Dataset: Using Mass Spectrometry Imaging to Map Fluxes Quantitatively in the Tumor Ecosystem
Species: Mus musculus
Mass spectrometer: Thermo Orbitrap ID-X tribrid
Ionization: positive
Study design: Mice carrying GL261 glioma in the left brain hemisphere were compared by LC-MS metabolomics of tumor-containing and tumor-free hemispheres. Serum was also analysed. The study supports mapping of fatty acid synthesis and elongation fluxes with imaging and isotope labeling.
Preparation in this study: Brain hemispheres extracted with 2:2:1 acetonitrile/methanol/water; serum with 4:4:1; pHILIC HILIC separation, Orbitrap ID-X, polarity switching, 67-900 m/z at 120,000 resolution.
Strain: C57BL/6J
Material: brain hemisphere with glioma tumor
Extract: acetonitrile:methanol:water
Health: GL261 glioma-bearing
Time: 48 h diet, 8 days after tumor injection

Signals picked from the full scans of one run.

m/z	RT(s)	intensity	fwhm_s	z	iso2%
466.842	798	4.1e3	13	-	-
128.961	798	3.9e3	15	-	-
123.040	798	3.9e3	33	-	-
852.774	798	3.9e3	17	-	-
791.793	798	3.8e3	9	-	-
128.990	798	3.5e3	9	-	-
718.801	798	3.1e3	11	-	-
226.936	798	2.9e3	21	-	-
775.783	798	2.9e3	15	-	-
144.927	800	8.1e4	8	-	-
83.060	800	5.7e3	35	-	-
130.966	800	4.9e3	21	-	-
105.954	800	4.5e3	31	-	-
649.811	800	3.9e3	17	-	-
292.908	800	3.3e3	21	-	-
93.045	800	3.2e3	60	-	-
180.964	800	3.0e3	19	-	-
128.963	800	3.0e3	13	-	-
280.914	802	1.1e4	25	-	-
95.060	802	6.3e3	33	-	-
356.856	804	4.5e4	10	-	-
396.849	804	2.3e4	8	-	-
138.091	804	1.7e4	39	1	-
462.820	804	1.3e4	10	-	-
418.856	804	6.4e3	8	-	-
524.821	804	6.2e3	10	-	-
292.882	804	5.8e3	10	-	-
144.065	804	3.3e3	27	-	-
184.920	806	5.1e4	10	-	-
84.911	806	2.3e4	16	-	-
160.899	806	1.9e4	8	-	-
302.855	806	1.7e4	10	-	-
342.848	806	1.3e4	8	-	-
88.112	806	1.2e4	109	-	-
440.838	806	9.8e3	8	-	-
194.085	806	9.8e3	17	-	-
98.984	806	9.1e3	12	-	-
252.890	806	7.8e3	8	-	-
86.909	806	6.7e3	12	-	-
334.874	806	6.5e3	6	-	-
224.912	806	5.9e3	8	-	-
132.102	806	3.9e3	12	-	-
186.918	806	3.4e3	10	-	-
266.866	808	7.2e4	10	-	-
74.096	808	6.5e4	27	-	-
306.858	808	5.2e4	8	-	-
258.891	808	3.5e4	10	-	-
280.873	808	3.2e4	10	-	-
372.830	808	2.8e4	8	-	-
121.086	808	1.1e4	24	-	-
268.864	808	9.6e3	10	-	-
358.821	808	8.5e3	8	-	-
114.091	808	7.5e3	19	-	-
145.986	808	6.8e3	65	-	-
308.856	808	6.2e3	8	-	-
105.045	808	4.8e3	25	-	-
86.060	808	4.7e3	20	-	-
111.055	808	3.8e3	35	-	-
179.061	808	3.5e3	22	-	-
99.067	808	3.5e3	70	-	-
146.980	810	7.7e4	24	-	-
282.840	810	7.3e4	10	-	-
236.909	810	4.8e4	12	1	8
178.872	810	4.4e4	18	-	-
200.894	810	4.4e4	8	-	-
322.832	810	4.3e4	8	-	-
296.847	810	3.2e4	8	-	-
78.956	810	3.2e4	12	-	-
388.804	810	2.1e4	8	-	-
334.803	810	1.6e4	8	-	-
318.829	810	1.6e4	8	-	-
324.830	810	8.2e3	8	-	-
103.956	810	7.8e3	36	-	-
158.154	810	7.8e3	41	-	-
100.076	810	7.5e3	16	-	-
78.955	810	7.5e3	16	-	-
296.888	810	5.0e3	8	-	-
202.892	810	4.7e3	8	-	-
162.009	810	4.1e3	38	-	-
94.929	812	6.1e4	6	-	-
274.865	812	4.4e4	28	-	-
338.806	812	3.1e4	10	-	-
284.838	812	1.6e4	8	-	-
162.897	812	1.6e4	8	-	-
404.778	812	1.4e4	8	-	-
340.804	812	8.5e3	10	-	-
282.835	812	7.0e3	8	-	-
382.796	812	6.8e3	10	-	-
276.863	812	6.0e3	26	-	-
482.752	812	5.2e3	12	-	-
390.769	812	5.0e3	12	-	-
84.910	812	4.6e3	18	-	-
504.734	812	4.6e3	8	-	-
180.871	812	4.4e3	6	-	-
422.750	812	4.2e3	8	-	-
406.776	812	4.2e3	8	-	-
216.864	812	3.6e3	12	-	-
298.814	814	8.3e4	14	-	-
216.868	814	3.8e4	16	-	-
420.752	814	1.2e4	10	-	-
